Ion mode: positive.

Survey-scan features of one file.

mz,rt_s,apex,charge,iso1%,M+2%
228.193,1020,2.1e2,-,-,-
374.302,1020,1.1e2,-,-,-
959.558,1020,1.6e3,1,52,19
266.168,1020,2.2e2,-,-,-
407.329,1020,1.8e2,-,-,-
613.489,1020,1.0e2,-,-,-
250.173,1021,4.3e2,-,-,-
312.322,1021,4.5e2,1,25,-
962.571,1022,1.1e2,1,28,-
933.511,1023,2.0e2,1,52,-
893.477,1023,1.3e2,1,52,18
934.507,1023,1.1e2,-,-,-
853.447,1024,1.2e2,-,-,-
606.584,1025,1.1e2,-,-,-
419.311,1025,1.6e2,1,38,-
663.446,1026,1.8e2,1,53,-
685.428,1026,5.4e2,1,48,-
694.491,1026,1.2e2,1,54,23
750.515,1027,7.4e2,1,53,16
764.527,1027,4.2e2,1,51,16
708.504,1027,3.0e2,1,54,16
763.509,1027,2.5e2,-,-,-
442.297,1028,1.0e2,-,-,-
592.571,1030,1.1e2,-,-,-
592.567,1030,1.1e2,-,-,-
441.293,1031,3.2e2,-,-,-
578.557,1031,1.0e2,-,-,-
634.617,1032,1.1e2,-,-,-
622.432,1034,1.2e2,-,-,-
620.602,1034,1.1e2,-,-,-
580.572,1035,1.1e2,-,-,-
636.629,1036,1.1e2,-,-,-
632.601,1037,1.0e2,-,-,-
621.427,1039,4.6e2,1,37,12
620.602,1040,1.1e2,-,-,-
608.599,1043,1.2e2,-,-,-
594.586,1043,1.0e2,1,62,-
606.586,1044,1.1e2,-,-,-
636.631,1045,1.0e2,1,61,-
797.508,1046,6.1e3,1,45,15
731.426,1046,4.8e2,1,47,-
691.397,1046,3.9e2,1,39,-
821.532,1046,3.9e2,1,52,17
865.495,1046,3.8e2,-,-,-
753.395,1046,2.3e2,1,51,-
613.478,1046,2.2e2,-,-,-
800.508,1046,2.1e2,-,-,-
813.488,1046,1.5e2,-,-,-
1572.036,1046,1.1e2,-,-,-
771.457,1047,6.8e2,1,50,15
792.554,1047,5.7e2,1,55,17
1021.631,1047,1.7e2,1,70,24
793.424,1047,1.4e2,-,-,-
833.461,1047,1.2e2,-,-,-
580.572,1048,1.0e2,-,-,-
594.589,1049,1.0e2,-,-,-
634.614,1050,1.1e2,-,-,-
608.602,1050,1.2e2,-,-,-
622.617,1052,1.1e2,-,-,-
144.981,1056,2.7e2,1,6,56
103.956,1056,1.0e2,-,-,-
226.949,1060,3.5e2,-,-,-
430.909,1060,2.8e2,1,9,-
498.895,1061,1.7e2,-,-,-
265.961,1061,1.3e2,-,-,-
566.883,1061,1.7e2,1,14,-
770.842,1061,1.7e2,-,-,-
362.923,1061,1.6e2,-,-,-
838.822,1061,1.4e2,-,-,-
702.855,1062,1.7e2,-,-,-
634.870,1062,1.5e2,-,-,-
906.811,1062,1.1e2,1,24,-
838.832,1062,1.5e2,-,-,-
490.809,1069,5.2e2,-,-,-
453.777,1069,2.8e2,-,-,-
149.953,1069,2.3e2,-,-,-
102.030,1069,1.2e2,-,-,-
182.967,1070,2.2e2,-,-,-
115.964,1070,1.2e2,-,-,-
243.882,1070,2.2e2,-,-,-
223.987,1070,1.4e2,1,16,-
258.883,1073,1.8e2,1,26,-
282.908,1073,1.2e2,-,-,-
213.888,1073,1.0e2,-,-,-
241.880,1074,5.0e2,1,24,-
158.959,1075,4.4e2,-,-,-
110.017,1075,1.8e2,-,-,-
182.978,1075,1.5e2,-,-,-
128.951,1077,1.7e2,-,-,-
154.989,1078,1.6e2,-,-,-
111.976,1078,1.2e2,-,-,-
234.946,1080,1.4e2,-,-,-
130.965,1080,2.5e2,1,9,-
182.982,1080,1.1e2,-,-,-
193.920,1082,1.1e2,-,-,-
113.960,1087,5.9e2,1,12,-
258.885,1088,1.1e2,-,-,-
246.862,1091,1.1e2,-,-,-
246.859,1092,1.1e2,-,-,-
141.955,1094,5.9e2,1,12,-
